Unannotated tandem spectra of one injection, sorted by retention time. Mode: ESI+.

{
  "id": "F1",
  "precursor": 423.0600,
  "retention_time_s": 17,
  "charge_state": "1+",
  "productMz": [80.9481,185.0424,203.0528,244.0795,365.1060,366.1094],
  "rel_int": [49,12,26,7,100,14]
}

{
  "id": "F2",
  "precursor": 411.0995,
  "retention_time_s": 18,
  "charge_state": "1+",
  "productMz": [143.0191,155.0187,185.0296,227.0405,245.0509,246.0526,249.0465,263.0607,291.0561,305.0711],
  "rel_int": [16,10,21,13,100,18,8,12,14,12]
}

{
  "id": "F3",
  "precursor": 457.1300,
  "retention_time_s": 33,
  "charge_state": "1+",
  "productMz": [120.0809,140.0683,166.0866,170.0769,237.2978,246.7479,246.9443,308.0058,312.9821,457.1312],
  "rel_int": [10,58,11,2,2,2,2,2,2,100]
}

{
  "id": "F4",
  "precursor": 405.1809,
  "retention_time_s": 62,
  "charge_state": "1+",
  "productMz": [199.0644,217.0752,218.0788,227.0593,235.0853,245.0698,246.0732,263.0795,341.1638,359.1749],
  "rel_int": [32,50,5,16,5,100,9,12,7,10]
}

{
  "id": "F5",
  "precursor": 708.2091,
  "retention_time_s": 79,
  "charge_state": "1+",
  "productMz": [207.0332,225.0440,236.0594,237.0631,254.0703,280.0487,298.0597,397.1060,485.1243,486.1254],
  "rel_int": [22,16,100,9,51,10,21,11,67,17]
}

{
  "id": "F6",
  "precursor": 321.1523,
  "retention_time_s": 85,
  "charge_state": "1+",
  "productMz": [159.0282,187.0538,188.0613,241.1440,259.0907,303.1411,304.1442,305.0958,321.1524],
  "rel_int": [9,7,9,4,4,100,15,8,63]
}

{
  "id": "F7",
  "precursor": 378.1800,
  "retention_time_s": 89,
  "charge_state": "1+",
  "productMz": [85.0286,121.0649,181.0861,182.0895,199.0966,200.0999],
  "rel_int": [3,4,100,11,57,7]
}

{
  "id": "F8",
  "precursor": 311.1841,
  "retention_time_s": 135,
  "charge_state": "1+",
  "productMz": [99.0442,109.0649,123.0805,125.0599,125.0963,153.0912,209.1171,229.0754,275.1641,311.1827],
  "rel_int": [43,39,33,39,34,32,28,29,31,100]
}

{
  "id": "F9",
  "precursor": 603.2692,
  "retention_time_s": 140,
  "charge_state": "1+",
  "productMz": [227.0590,245.0697,246.0731,263.0801,264.0838,415.1643,416.1677],
  "rel_int": [19,97,8,48,5,100,20]
}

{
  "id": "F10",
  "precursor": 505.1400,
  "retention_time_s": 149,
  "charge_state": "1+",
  "productMz": [160.0429,181.0501,197.0124,215.0230,267.0539,268.0569,285.0640,295.0487,296.0519,313.0602],
  "rel_int": [15,9,38,11,70,9,16,100,11,11]
}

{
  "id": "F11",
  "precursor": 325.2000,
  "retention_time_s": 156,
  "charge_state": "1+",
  "productMz": [95.0857,99.0441,107.0857,109.0649,123.0805,125.0961,251.1618,289.1789,307.1901,325.1991],
  "rel_int": [20,39,19,24,26,23,30,34,29,100]
}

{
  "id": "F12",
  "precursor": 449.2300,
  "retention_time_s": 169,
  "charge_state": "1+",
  "productMz": [109.1015,120.0809,125.0962,154.1228,172.1333,189.1124,200.0705,206.1178,227.1279,245.1383],
  "rel_int": [72,94,96,58,97,59,74,63,93,100]
}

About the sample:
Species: Homo sapiens
Instrument: Q Exactive
Material: feces
Method: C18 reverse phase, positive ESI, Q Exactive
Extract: ethanol-water (9:1)
Time: day 7
Keywords: SEED, untargeted metabolomics, fecal
MassIVE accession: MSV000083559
